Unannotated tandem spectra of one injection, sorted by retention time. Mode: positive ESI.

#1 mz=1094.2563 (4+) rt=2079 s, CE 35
strong (>30%): 663.9512 1161.5566 1162.2666 1305.1824 1477.7814 1636.4711
medium (5-30%): 367.2239 674.4149 678.6623 873.4581 888.6881 959.4650 1003.5554 1114.9440 1123.9521 1175.5256 1308.8350 1353.6561 1400.6840 1488.6813 1764.1072 1771.9762

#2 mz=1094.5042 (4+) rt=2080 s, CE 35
strong (>30%): 1016.4413 1124.0386 1162.6355 1305.3757 1405.4082
medium (5-30%): 774.3680 831.6932 882.4994 888.5886 1003.5117 1049.6205 1058.4248 1170.0172 1306.3234 1328.2778 1341.4669 1366.9020 1400.3160 1487.1578 1524.2620 1743.0663 1764.3611

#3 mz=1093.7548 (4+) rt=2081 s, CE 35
strong (>30%): 484.2570 814.2023 1033.3727 1076.7522 1181.0935 1271.8937 1690.2396
medium (5-30%): 559.3908 831.6617 931.6587

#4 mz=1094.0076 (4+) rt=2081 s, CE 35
strong (>30%): 646.8768 737.8900 1003.4805 1032.8568 1162.4175 1211.9253 1241.9271 1296.3984 1304.5884 1396.3585 1523.2096
medium (5-30%): 631.3868 752.7737 864.7567 1035.6780 1050.2583 1057.2955 1121.3195 1228.6312 1305.8329 1514.2059 1526.8960

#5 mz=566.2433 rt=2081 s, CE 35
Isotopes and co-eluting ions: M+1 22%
strong (>30%): 237.1781 419.0981 530.1351 531.1859 547.5635 548.2933
medium (5-30%): 228.1363 246.9509 265.2518 282.1596 283.1441 314.2571 386.3660 390.2510 477.7115 503.8004 513.5220 522.5433 539.1173 540.9681 545.8698 556.5449

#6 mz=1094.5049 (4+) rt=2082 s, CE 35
strong (>30%): 1124.2433 1162.4552 1305.5979
medium (5-30%): 761.5956 864.2803 870.9423 882.6116 884.1847 888.6473 1115.3854 1118.6284 1139.0043 1221.2856 1290.3938 1321.4592 1403.9955 1405.6661 1406.3920 1487.3274 1524.1051 1771.6897 1932.4523

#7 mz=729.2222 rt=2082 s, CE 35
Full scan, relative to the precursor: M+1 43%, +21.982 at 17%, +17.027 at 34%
strong (>30%): 553.4138
medium (5-30%): 303.2365 382.3275 417.0408 436.7803 459.2947 542.3806 557.4409 567.1472 568.4631 591.2914 599.5684 618.6255 666.8839 671.6837 683.3342 708.9136 711.5193 714.2638 716.4802
weak (<5%): 388.6887 513.1769

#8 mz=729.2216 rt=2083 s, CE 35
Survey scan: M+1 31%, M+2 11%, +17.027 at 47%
strong (>30%): 553.4485 630.4668 710.7947
medium (5-30%): 357.0338 400.4575 401.4183 405.3667 464.3083 484.4353 499.1607 549.2399 567.3657 591.5432 597.4791 598.6757 599.3327 675.5576 679.5309 683.3017 693.5203 705.0506 708.4172

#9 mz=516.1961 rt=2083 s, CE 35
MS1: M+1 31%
strong (>30%): 443.2698 472.3162
medium (5-30%): 249.0281 292.2236 310.2594 354.2408 387.2719 455.3255
weak (<5%): 275.2089 293.2094 314.2839 329.1257 399.2033 406.7401 425.0547 428.1835 429.3400 454.4816 498.3282

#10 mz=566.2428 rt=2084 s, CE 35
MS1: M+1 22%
strong (>30%): 237.2128 434.0486 530.4986 531.1611 547.6575 548.3076
medium (5-30%): 228.0037 247.0474 265.2500 282.8348 354.7109 377.4482 386.1917 389.7828 398.8597 426.3987 443.4713 484.5854 512.1679 518.8187 539.8281 549.7352

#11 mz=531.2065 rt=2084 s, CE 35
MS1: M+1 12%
strong (>30%): 237.1485 369.1676 399.1265 401.4678 402.3483 468.3638 469.3760 512.9697
medium (5-30%): 163.0103 201.0252 203.0540 205.0060 219.0035 355.2764 368.2207 393.0381 416.4118 450.3721 456.3495 485.2238 487.2797 513.5818

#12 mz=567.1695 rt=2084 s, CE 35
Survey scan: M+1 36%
strong (>30%): 405.2058 434.9933 531.2505 532.2951 557.1541
medium (5-30%): 238.2939 273.1838 355.1754 369.1174 402.7969 420.2006 437.5226 487.2505 512.1570 520.3106 521.4272 535.1187 538.5038 548.2089 549.1802 550.3002 554.9565

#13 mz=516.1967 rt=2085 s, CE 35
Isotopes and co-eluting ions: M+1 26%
strong (>30%): 443.3193 472.3279
medium (5-30%): 275.1735 292.2045 310.2161 354.1884 387.1879 455.3840
weak (<5%): 249.1174 293.2976 329.2804 336.2194 352.2164 399.3119 424.8688 429.3118 498.2297

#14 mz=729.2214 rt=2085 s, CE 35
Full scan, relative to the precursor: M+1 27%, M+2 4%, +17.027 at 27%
strong (>30%): 553.4032 567.0582 591.1581 711.2962
medium (5-30%): 377.4451 445.7825 465.4559 507.0681 517.2468 554.0576 564.2962 579.6652 583.1945 593.4832 631.1542 638.4229 643.5163 684.5272 685.4675 710.4626 717.0819
weak (<5%): 427.0883

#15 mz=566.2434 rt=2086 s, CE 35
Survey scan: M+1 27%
strong (>30%): 530.9915 548.1215
medium (5-30%): 217.0267 237.1508 265.0867 283.1382 296.2295 354.9153 380.2579 390.4644 398.1823 398.9482 404.3401 410.2449 434.1761 458.7255 474.9451 475.7824 501.0403 512.1483 519.8279 521.5056

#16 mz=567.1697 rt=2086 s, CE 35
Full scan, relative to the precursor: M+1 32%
strong (>30%): 265.2946 273.0654 315.2509 369.1234 399.0800 405.0981 435.1088 531.0280 532.0297 541.9733 548.5664 549.3470 558.0790
medium (5-30%): 283.2239 297.1309 314.3157 390.1336 417.3981 445.8911 513.4014 522.3906 550.2866

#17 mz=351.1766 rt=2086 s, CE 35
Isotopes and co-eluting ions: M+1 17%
strong (>30%): 266.1194
medium (5-30%): 248.1972 249.2063 267.1374 333.1942
weak (<5%): 214.1218 292.1334 334.1653

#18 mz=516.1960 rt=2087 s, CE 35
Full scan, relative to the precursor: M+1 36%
strong (>30%): 443.2713 472.2923
medium (5-30%): 292.2376 310.1959 354.1356 387.2491 455.2575
weak (<5%): 249.0437 275.2701 293.2530 329.2605 334.1609 336.1198 399.1986 429.3779 436.2176 498.4224

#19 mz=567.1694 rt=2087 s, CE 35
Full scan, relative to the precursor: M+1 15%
strong (>30%): 283.1175 315.1616 369.1089 405.2910 420.2665 434.9978 530.6335 531.6024 539.7122 549.2853
medium (5-30%): 237.0910 253.9941 265.3056 265.9316 319.3950 391.4172 397.3448 453.1978 473.9699 519.4262 532.4484 548.2752

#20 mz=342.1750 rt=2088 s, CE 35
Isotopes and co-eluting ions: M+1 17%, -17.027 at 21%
strong (>30%): 162.9388
medium (5-30%): 117.0424 179.0655 180.0144 272.0952 296.0403 297.0882 306.2275 323.0740 323.7314 333.1899
weak (<5%): 137.0966 218.2511 237.1682 238.2321 271.2826 277.2606 291.0699 301.1181 305.1163 310.1044 320.0402

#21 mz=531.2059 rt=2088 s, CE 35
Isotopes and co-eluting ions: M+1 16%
strong (>30%): 163.0654 237.1324 399.0712 401.2830 402.1920 512.3172 513.3459
medium (5-30%): 203.0480 205.1621 279.2072 356.7609 398.1442 450.4242 451.3927 456.3841 468.4467 469.4140 472.5569 485.1170 487.4259 494.3751 521.6144

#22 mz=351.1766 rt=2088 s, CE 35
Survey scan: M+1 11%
strong (>30%): 266.1180
medium (5-30%): 248.1343 249.2579 267.1481 333.2459
weak (<5%): 214.1729 292.1387 334.2164

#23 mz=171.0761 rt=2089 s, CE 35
strong (>30%): 89.0543 129.8908 152.9646
medium (5-30%): 71.9892 109.1285 139.0594 143.0914
weak (<5%): 83.9339 100.8851 111.0159 112.0235 112.8532 125.0298 126.0266 127.1315 135.0867 141.0116 154.1716

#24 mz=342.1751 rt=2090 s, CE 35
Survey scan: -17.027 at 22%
strong (>30%): 162.9518 323.3192
medium (5-30%): 116.9525 179.0483 180.0794 297.1873
weak (<5%): 127.1540 136.9187 187.9714 202.9345 229.2137 237.3011 272.0949 280.1457 283.1045 291.1067 296.2486 298.1554 306.3732 312.2032 332.8551 333.7445

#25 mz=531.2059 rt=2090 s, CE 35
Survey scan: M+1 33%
strong (>30%): 237.0545 399.0447 401.2299 402.2366 456.2459 468.2823 495.3353 512.5030 513.3735
medium (5-30%): 162.9538 203.2097 205.1222 323.1519 355.2407 369.1118 371.2884 398.0362 415.2219 457.7261 469.3131 484.9939 525.1753

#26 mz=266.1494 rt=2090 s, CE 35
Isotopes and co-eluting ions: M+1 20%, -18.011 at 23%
strong (>30%): 248.1570
weak (<5%): 128.9716

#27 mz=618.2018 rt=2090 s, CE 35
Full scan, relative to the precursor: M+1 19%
strong (>30%): 407.2749 435.0672 453.1985 471.4016 487.0062 495.3137 502.3276 577.5170 589.3542 600.4266
medium (5-30%): 448.8945 470.5353 486.1590 487.8928 489.2272 496.2387 507.2219 563.4547 581.4366 582.4539 583.5286 599.6974

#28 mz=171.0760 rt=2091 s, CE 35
strong (>30%): 129.9982
medium (5-30%): 72.0292 89.0220 143.0265 152.9840 154.0550
weak (<5%): 96.8613 98.8566 111.0393 112.9918 125.0314 125.9723 127.1631 135.0541 139.0144 140.9965 156.1284

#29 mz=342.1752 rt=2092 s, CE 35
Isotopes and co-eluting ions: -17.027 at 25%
strong (>30%): 162.8679
medium (5-30%): 117.0293 180.1449 323.1545 323.7697
weak (<5%): 127.0228 179.0057 236.9830 238.1049 267.2754 270.9272 272.1578 279.0255 280.1975 283.2667 296.2551 297.1776 298.2192 306.0468 330.2156 332.9711 333.8705

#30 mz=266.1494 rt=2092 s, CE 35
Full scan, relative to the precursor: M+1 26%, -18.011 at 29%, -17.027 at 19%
strong (>30%): 248.1423
weak (<5%): 249.1637

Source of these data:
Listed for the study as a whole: Petroselinum crispum, blank sample
MS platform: LTQ-FT (Thermo Fisher Scientific)
Sample: treatment: cultivation shelf grown; organism: Petroselinum crispum; cultivar: Paramount; tissue: root
Study: LC-MS analysis of parsley
